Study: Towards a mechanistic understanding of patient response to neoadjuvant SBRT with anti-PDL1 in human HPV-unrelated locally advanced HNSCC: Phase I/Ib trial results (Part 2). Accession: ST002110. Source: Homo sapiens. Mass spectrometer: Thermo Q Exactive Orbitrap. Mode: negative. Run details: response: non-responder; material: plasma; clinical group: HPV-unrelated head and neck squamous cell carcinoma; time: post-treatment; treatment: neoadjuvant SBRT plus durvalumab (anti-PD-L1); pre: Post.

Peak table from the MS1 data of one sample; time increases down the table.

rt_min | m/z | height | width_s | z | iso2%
0.82 | 212.873 | 1.7e4 | 5 | - | -
0.82 | 302.890 | 1.7e4 | 4 | - | -
0.82 | 248.895 | 1.6e4 | 4 | - | -
0.82 | 222.915 | 1.5e4 | 5 | - | -
0.82 | 242.905 | 1.5e4 | 3 | - | -
0.82 | 376.907 | 1.4e4 | 3 | - | -
0.82 | 140.933 | 1.4e4 | 5 | - | -
0.82 | 236.892 | 1.4e4 | 4 | - | -
0.82 | 132.922 | 1.4e4 | 5 | - | -
0.82 | 384.810 | 1.4e4 | 3 | - | -
0.82 | 240.881 | 1.4e4 | 3 | - | -
0.82 | 184.949 | 1.4e4 | 4 | - | -
0.82 | 288.887 | 1.3e4 | 4 | - | -
0.82 | 342.883 | 1.3e4 | 3 | - | -
0.82 | 192.022 | 1.3e4 | 24 | - | -
0.82 | 264.907 | 1.3e4 | 3 | - | -
0.82 | 246.904 | 1.2e4 | 3 | - | -
0.82 | 432.873 | 1.2e4 | 2 | - | -
0.82 | 168.077 | 1.1e4 | 7 | - | -
0.82 | 144.945 | 1.0e4 | 2 | - | -
0.82 | 370.833 | 9.6e3 | 3 | - | -
0.82 | 108.901 | 9.4e3 | 10 | - | -
0.82 | 244.905 | 1.8e5 | 4 | - | -
0.82 | 178.933 | 1.5e5 | 6 | - | -
0.82 | 196.899 | 7.8e4 | 5 | - | -
0.82 | 220.887 | 7.0e4 | 8 | - | -
0.82 | 350.870 | 5.1e4 | 4 | - | -
0.82 | 260.880 | 5.1e4 | 5 | - | -
0.82 | 294.904 | 4.9e4 | 3 | - | -
0.82 | 268.924 | 4.6e4 | 4 | - | -
0.82 | 334.896 | 4.2e4 | 3 | - | -
0.82 | 326.851 | 3.9e4 | 4 | - | -
0.82 | 286.890 | 3.7e4 | 4 | - | -
0.82 | 416.842 | 3.6e4 | 3 | - | -
0.82 | 158.943 | 3.3e4 | 10 | - | -
0.82 | 198.897 | 3.1e4 | 5 | - | -
0.82 | 224.915 | 2.7e4 | 5 | - | -
0.82 | 240.889 | 2.7e4 | 7 | - | -
0.82 | 238.910 | 2.5e4 | 6 | - | -
0.82 | 284.898 | 2.0e4 | 3 | - | -
0.82 | 167.043 | 1.8e4 | 7 | - | -
0.82 | 214.866 | 1.6e4 | 7 | - | -
0.82 | 240.947 | 1.6e4 | 5 | - | -
0.82 | 272.921 | 1.5e4 | 5 | - | -
0.82 | 156.906 | 1.5e4 | 8 | - | -
0.82 | 304.861 | 1.5e4 | 4 | - | -
0.82 | 176.909 | 1.4e4 | 7 | - | -
0.82 | 224.933 | 1.4e4 | 4 | - | -
0.82 | 280.882 | 1.3e4 | 4 | - | -
0.82 | 346.854 | 1.3e4 | 3 | - | -
0.82 | 216.863 | 1.2e4 | 5 | - | -
0.82 | 341.999 | 1.1e4 | 16 | - | -
0.82 | 280.843 | 1.1e4 | 4 | - | -
0.82 | 222.884 | 1.1e4 | 8 | - | -
0.82 | 409.975 | 9.8e3 | 7 | - | -
0.82 | 408.829 | 9.6e3 | 2 | - | -
0.83 | 182.930 | 4.5e4 | 8 | - | -
0.83 | 182.988 | 3.8e4 | 9 | - | -
0.83 | 168.972 | 2.9e4 | 5 | - | -
0.83 | 288.896 | 1.5e4 | 5 | - | -
0.83 | 368.985 | 1.4e4 | 9 | - | -
0.83 | 194.905 | 1.4e4 | 27 | - | -
0.83 | 198.936 | 1.1e4 | 5 | - | -
0.83 | 236.861 | 7.9e3 | 3 | - | -
0.84 | 138.940 | 3.2e4 | 9 | - | -
0.84 | 216.928 | 1.9e4 | 9 | - | -
0.84 | 349.005 | 1.5e4 | 18 | - | -
0.84 | 156.924 | 1.2e4 | 15 | - | -
0.84 | 385.956 | 1.0e4 | 9 | - | -
0.85 | 116.958 | 7.8e4 | 11 | - | -
0.85 | 187.009 | 2.4e4 | 3 | - | -
0.85 | 136.961 | 1.9e4 | 11 | - | -
0.85 | 184.967 | 1.6e4 | 7 | - | -
0.85 | 174.917 | 1.3e4 | 7 | - | -
0.85 | 213.001 | 1.3e4 | 14 | - | -
0.85 | 143.914 | 9.9e3 | 10 | - | -
0.86 | 154.927 | 3.8e4 | 12 | - | -
0.87 | 197.067 | 2.6e4 | 3 | - | -
0.87 | 90.934 | 1.9e4 | 10 | - | -
0.87 | 105.018 | 1.2e4 | 36 | - | -
0.87 | 98.954 | 8.2e3 | 19 | - | -
0.88 | 202.048 | 6.4e4 | 3 | - | -
0.88 | 243.062 | 3.9e4 | 3 | - | -
0.88 | 248.054 | 3.3e4 | 3 | - | -
0.88 | 238.067 | 2.3e4 | 3 | - | -
0.88 | 151.025 | 1.8e4 | 2 | - | -
0.88 | 214.069 | 1.6e4 | 3 | - | -
0.88 | 218.022 | 1.3e4 | 2 | - | -
0.88 | 118.941 | 8.9e3 | 15 | - | -
0.88 | 198.074 | 1.4e5 | 3 | - | -
0.88 | 91.029 | 1.2e5 | 2 | - | -
0.88 | 170.079 | 5.9e4 | 3 | - | -
0.88 | 212.090 | 4.0e4 | 3 | - | -
0.88 | 214.048 | 2.5e4 | 3 | - | -
0.88 | 267.108 | 2.2e4 | 3 | - | -
0.88 | 188.045 | 2.1e4 | 3 | - | -
0.88 | 207.087 | 1.4e4 | 4 | - | -
0.88 | 253.093 | 1.3e4 | 5 | - | -
0.88 | 352.996 | 6.5e3 | 24 | - | -
0.89 | 348.998 | 1.3e4 | 15 | - | -
